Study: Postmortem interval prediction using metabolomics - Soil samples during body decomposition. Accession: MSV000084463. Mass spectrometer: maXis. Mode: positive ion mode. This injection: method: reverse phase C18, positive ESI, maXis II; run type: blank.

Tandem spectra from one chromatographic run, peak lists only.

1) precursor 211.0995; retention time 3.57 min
very strong, > 60 % | 149.061
strong, 25–60 % | 105.034
medium, 5–25 % | 91.019	123.130	150.023	150.068	195.134
weak, ≤ 5 % | 155.064	193.071

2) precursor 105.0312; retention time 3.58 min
very strong, > 60 % | 105.032
medium, 5–25 % | 104.982	105.010	105.063

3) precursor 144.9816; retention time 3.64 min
very strong, > 60 % | 121.967	144.980
strong, 25–60 % | 131.967
medium, 5–25 % | 103.960	122.020

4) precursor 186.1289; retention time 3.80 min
very strong, > 60 % | 163.116	186.130
strong, 25–60 % | 181.122
medium, 5–25 % | 127.099	139.026	145.105	163.019	164.096	168.111	171.116	181.071	182.889
weak, ≤ 5 % | 105.034	145.130

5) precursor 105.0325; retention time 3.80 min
very strong, > 60 % | 105.034
weak, ≤ 5 % | 98.971

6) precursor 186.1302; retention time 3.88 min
very strong, > 60 % | 163.115	186.133
strong, 25–60 % | 127.095
medium, 5–25 % | 107.056	125.104	145.106	163.071	163.922	164.061	167.145	181.128	183.103	183.130
weak, ≤ 5 % | 145.080

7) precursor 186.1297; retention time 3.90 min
very strong, > 60 % | 186.132
strong, 25–60 % | 163.119
medium, 5–25 % | 135.075	144.088	145.108	181.104	181.128	181.951	182.137
weak, ≤ 5 % | 143.188	182.108

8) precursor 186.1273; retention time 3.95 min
very strong, > 60 % | 163.114	186.131
medium, 5–25 % | 105.028	121.067	127.095	127.109	133.958	143.998	144.910	162.003	164.107	171.057	179.980	181.129

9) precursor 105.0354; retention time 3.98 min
very strong, > 60 % | 105.033
medium, 5–25 % | 95.050

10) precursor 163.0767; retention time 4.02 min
very strong, > 60 % | 163.080
strong, 25–60 % | 105.038
weak, ≤ 5 % | 111.050	159.029

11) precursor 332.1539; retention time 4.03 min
very strong, > 60 % | 149.063
medium, 5–25 % | 150.064	315.133
weak, ≤ 5 % | 105.034

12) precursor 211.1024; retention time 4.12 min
very strong, > 60 % | 149.063
strong, 25–60 % | 105.040
medium, 5–25 % | 105.018	127.111	150.040	150.065	164.126	178.988	195.123
weak, ≤ 5 % | 95.039	175.142	187.000	193.128	193.167

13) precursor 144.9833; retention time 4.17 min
very strong, > 60 % | 144.981
medium, 5–25 % | 104.960	121.922	121.963	123.966
weak, ≤ 5 % | 105.845	121.991

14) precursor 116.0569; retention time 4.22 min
very strong, > 60 % | 116.060
strong, 25–60 % | 93.040

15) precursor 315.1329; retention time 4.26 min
very strong, > 60 % | 149.063
medium, 5–25 % | 105.039	150.068

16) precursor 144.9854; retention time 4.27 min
very strong, > 60 % | 121.970	144.989
medium, 5–25 % | 103.957	104.008	121.947	131.952	131.960

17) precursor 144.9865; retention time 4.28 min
very strong, > 60 % | 121.970	144.984
medium, 5–25 % | 103.956	105.959	131.964

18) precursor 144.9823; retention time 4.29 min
very strong, > 60 % | 121.966	144.979
medium, 5–25 % | 103.957	104.003	105.034	122.014	123.967	136.948
weak, ≤ 5 % | 126.085

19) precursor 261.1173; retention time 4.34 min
very strong, > 60 % | 261.117
weak, ≤ 5 % | 155.888	182.078	204.100	218.107	237.942	251.102	256.786

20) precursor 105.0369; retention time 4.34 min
very strong, > 60 % | 105.038
medium, 5–25 % | 104.511	105.075

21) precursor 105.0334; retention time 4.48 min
very strong, > 60 % | 105.036
medium, 5–25 % | 75.716	93.169	99.507

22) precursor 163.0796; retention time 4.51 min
very strong, > 60 % | 163.079
medium, 5–25 % | 105.011	105.037	119.087	139.989
weak, ≤ 5 % | 109.071	117.066

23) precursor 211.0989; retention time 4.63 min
very strong, > 60 % | 149.058
strong, 25–60 % | 105.032	150.062
medium, 5–25 % | 106.034	110.064	194.125	201.066	205.032

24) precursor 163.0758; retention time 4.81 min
very strong, > 60 % | 163.073
strong, 25–60 % | 105.035
medium, 5–25 % | 91.054	105.002	113.967	118.044

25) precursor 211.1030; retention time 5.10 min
very strong, > 60 % | 149.058
strong, 25–60 % | 105.036
medium, 5–25 % | 149.025	150.050	161.979
weak, ≤ 5 % | 134.168

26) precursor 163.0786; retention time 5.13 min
very strong, > 60 % | 163.079
medium, 5–25 % | 97.991	105.036	106.042

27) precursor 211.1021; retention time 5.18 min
very strong, > 60 % | 149.062
strong, 25–60 % | 105.033	150.067	211.099
medium, 5–25 % | 106.038	116.005	148.991	153.057	175.138	189.968	193.096	201.056
weak, ≤ 5 % | 135.122	166.947

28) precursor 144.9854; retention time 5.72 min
very strong, > 60 % | 121.971	144.986
medium, 5–25 % | 103.965	121.910	123.964
weak, ≤ 5 % | 131.968

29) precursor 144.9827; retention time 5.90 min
very strong, > 60 % | 121.968
strong, 25–60 % | 144.981
medium, 5–25 % | 103.928	122.978	123.955	127.065	131.966

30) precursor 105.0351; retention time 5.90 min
very strong, > 60 % | 105.034
medium, 5–25 % | 95.054

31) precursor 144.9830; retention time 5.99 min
very strong, > 60 % | 121.963
medium, 5–25 % | 103.953	121.935	122.027	123.966	128.052	131.953
weak, ≤ 5 % | 104.859

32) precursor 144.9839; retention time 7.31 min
very strong, > 60 % | 121.966	144.985
medium, 5–25 % | 103.956	123.968	131.964
weak, ≤ 5 % | 122.975

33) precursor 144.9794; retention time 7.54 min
very strong, > 60 % | 121.964	144.979
medium, 5–25 % | 103.954	122.968
weak, ≤ 5 % | 121.900	123.966	131.969

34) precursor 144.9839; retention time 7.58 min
very strong, > 60 % | 121.967	144.985
medium, 5–25 % | 103.952	131.964
weak, ≤ 5 % | 118.066	121.927	123.949	123.963	131.946	134.964

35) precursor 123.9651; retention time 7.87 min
very strong, > 60 % | 105.943

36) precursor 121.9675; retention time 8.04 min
very strong, > 60 % | 121.968
medium, 5–25 % | 103.957

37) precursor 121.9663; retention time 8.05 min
very strong, > 60 % | 121.966
medium, 5–25 % | 103.953

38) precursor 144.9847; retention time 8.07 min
very strong, > 60 % | 121.969	144.985
medium, 5–25 % | 103.959	131.964
weak, ≤ 5 % | 113.997	122.965	123.932	123.963	131.911

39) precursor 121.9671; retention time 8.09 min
very strong, > 60 % | 121.967
medium, 5–25 % | 103.953

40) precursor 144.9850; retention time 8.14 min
very strong, > 60 % | 121.967	144.985
medium, 5–25 % | 103.956	123.962	131.957	131.965
weak, ≤ 5 % | 103.935	121.925	122.977

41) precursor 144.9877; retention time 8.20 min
very strong, > 60 % | 121.971	144.988
medium, 5–25 % | 103.959	131.967
weak, ≤ 5 % | 121.932	123.970

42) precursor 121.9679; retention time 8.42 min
very strong, > 60 % | 121.970
weak, ≤ 5 % | 114.030

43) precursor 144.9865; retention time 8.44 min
very strong, > 60 % | 121.969	144.987
medium, 5–25 % | 103.958	131.965
weak, ≤ 5 % | 122.973

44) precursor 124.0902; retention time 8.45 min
very strong, > 60 % | 124.089
medium, 5–25 % | 91.985

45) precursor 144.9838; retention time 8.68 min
very strong, > 60 % | 121.968	144.985
medium, 5–25 % | 103.958	131.961
weak, ≤ 5 % | 123.968

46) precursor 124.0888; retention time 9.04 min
very strong, > 60 % | 124.087
strong, 25–60 % | 123.969
medium, 5–25 % | 122.967	124.041
weak, ≤ 5 % | 123.091	124.016

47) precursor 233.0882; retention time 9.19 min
very strong, > 60 % | 233.088
medium, 5–25 % | 142.882	190.902

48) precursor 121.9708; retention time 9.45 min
very strong, > 60 % | 121.969
medium, 5–25 % | 100.949

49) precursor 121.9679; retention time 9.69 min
very strong, > 60 % | 121.968
medium, 5–25 % | 103.963
weak, ≤ 5 % | 92.935	104.949

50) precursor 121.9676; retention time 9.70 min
very strong, > 60 % | 121.967
medium, 5–25 % | 121.913	121.943

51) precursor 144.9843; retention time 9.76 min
very strong, > 60 % | 121.966	144.985
medium, 5–25 % | 103.957	131.965
weak, ≤ 5 % | 104.946	121.930	123.961

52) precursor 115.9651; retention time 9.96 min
very strong, > 60 % | 115.965
medium, 5–25 % | 88.933	92.948	104.013	104.949	105.936
weak, ≤ 5 % | 102.948

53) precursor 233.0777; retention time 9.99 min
very strong, > 60 % | 233.077
medium, 5–25 % | 105.030	160.989	227.074
weak, ≤ 5 % | 106.037	151.941	159.957	171.797	174.890	190.946	194.944	204.944	226.963	227.862

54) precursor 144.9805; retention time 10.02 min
very strong, > 60 % | 121.965	144.978
medium, 5–25 % | 93.951	103.954	104.004	105.032	106.035	114.920	116.967	117.954	119.976	122.017	132.962	141.934
